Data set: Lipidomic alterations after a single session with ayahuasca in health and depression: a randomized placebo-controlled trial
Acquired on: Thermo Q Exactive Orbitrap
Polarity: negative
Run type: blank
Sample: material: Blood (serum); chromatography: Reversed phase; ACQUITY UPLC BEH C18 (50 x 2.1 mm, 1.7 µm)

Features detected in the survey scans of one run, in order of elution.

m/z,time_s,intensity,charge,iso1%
477.3052,514,1.1e5,-,-
542.3007,515,2.6e5,-,-
484.3134,515,1.8e5,-,-
663.5291,515,1.5e5,-,-
227.1654,515,1.3e5,-,-
360.9772,515,1.2e5,-,-
467.2306,515,1.0e5,-,-
454.2919,516,3.1e5,-,-
141.0111,516,3.0e5,-,-
687.5724,516,2.4e5,-,-
192.1394,516,1.8e5,-,-
853.5336,516,1.6e5,-,-
361.1868,516,1.3e5,-,-
245.9970,516,1.0e5,-,-
465.0318,516,3.3e5,-,-
840.5763,516,3.2e5,-,-
593.5150,516,2.0e5,-,-
647.5112,516,2.0e5,-,-
565.2672,516,1.9e5,-,-
276.9431,516,1.8e5,-,-
239.1288,516,1.7e5,-,-
369.3012,516,1.6e5,-,-
543.3208,516,1.5e5,-,-
173.1183,516,1.5e5,-,-
537.4874,516,1.4e5,-,-
463.2931,517,1.9e5,-,-
516.9347,517,1.6e5,-,-
442.9795,517,1.5e5,-,-
273.1346,517,1.5e5,-,-
442.2879,517,9.8e4,-,-
659.5499,518,3.4e5,1,41
466.2654,518,1.9e5,-,-
203.0296,518,1.7e5,-,-
408.2866,518,1.6e5,-,-
224.9930,518,1.4e5,-,-
461.2404,518,1.1e5,-,-
301.1657,518,1.1e5,-,-
149.0607,518,1.1e5,-,-
621.2623,518,2.3e5,-,-
913.5571,518,2.2e5,-,-
345.1555,518,1.9e5,-,-
466.0417,518,1.8e5,-,-
517.2797,518,1.7e5,-,-
330.8928,518,1.5e5,-,-
112.0016,518,1.5e5,-,-
224.0232,518,1.4e5,-,-
519.3496,518,1.2e5,-,-
387.2735,518,1.2e5,-,-
259.1185,518,1.1e5,-,-
604.2526,519,3.4e5,1,50
423.3842,519,3.0e5,-,-
304.9642,519,2.7e5,-,-
336.9644,519,2.5e5,-,-
373.1864,519,2.2e5,-,-
793.5684,519,2.1e5,-,-
495.3180,519,1.3e5,-,-
271.2283,519,1.2e5,-,-
603.3062,520,1.7e5,-,-
201.0769,520,1.5e5,-,-
159.1026,520,1.4e5,-,-
294.1794,520,1.3e5,-,-
567.2242,521,1.8e5,-,-
180.0666,521,1.6e5,-,-
839.5738,521,1.5e5,-,-
282.2522,521,1.5e5,-,-
127.0400,521,1.4e5,-,-
341.1962,521,1.3e5,-,-
187.1341,521,1.3e5,-,-
487.2094,521,1.2e5,-,-
203.0296,521,1.7e5,-,-
127.0765,521,1.3e5,-,-
421.3006,521,1.2e5,-,-
245.1032,521,9.0e4,-,-
331.1398,522,1.9e5,-,-
157.0506,522,1.6e5,-,-
415.2330,522,1.3e5,-,-
407.2924,523,2.7e5,-,-
317.1605,523,2.1e5,-,-
248.0800,523,2.0e5,-,-
619.3248,523,1.8e5,-,-
561.3255,523,1.6e5,-,-
217.1081,523,1.6e5,-,-
357.1918,523,1.6e5,-,-
387.2032,523,1.4e5,-,-
131.0713,523,1.2e5,-,-
306.0271,523,1.1e5,-,-
403.1968,523,1.1e5,-,-
515.2813,524,3.0e5,-,-
185.0277,524,2.2e5,-,-
588.3067,524,1.7e5,-,-
548.2977,524,1.7e5,-,-
125.0971,524,1.6e5,-,-
358.9458,524,1.6e5,-,-
255.9488,524,1.4e5,-,-
459.2620,524,1.2e5,-,-
141.0114,524,2.9e5,-,-
509.3344,524,1.3e5,-,-
196.9942,524,1.2e5,-,-
360.0171,525,1.8e5,-,-
299.1499,525,1.6e5,-,-
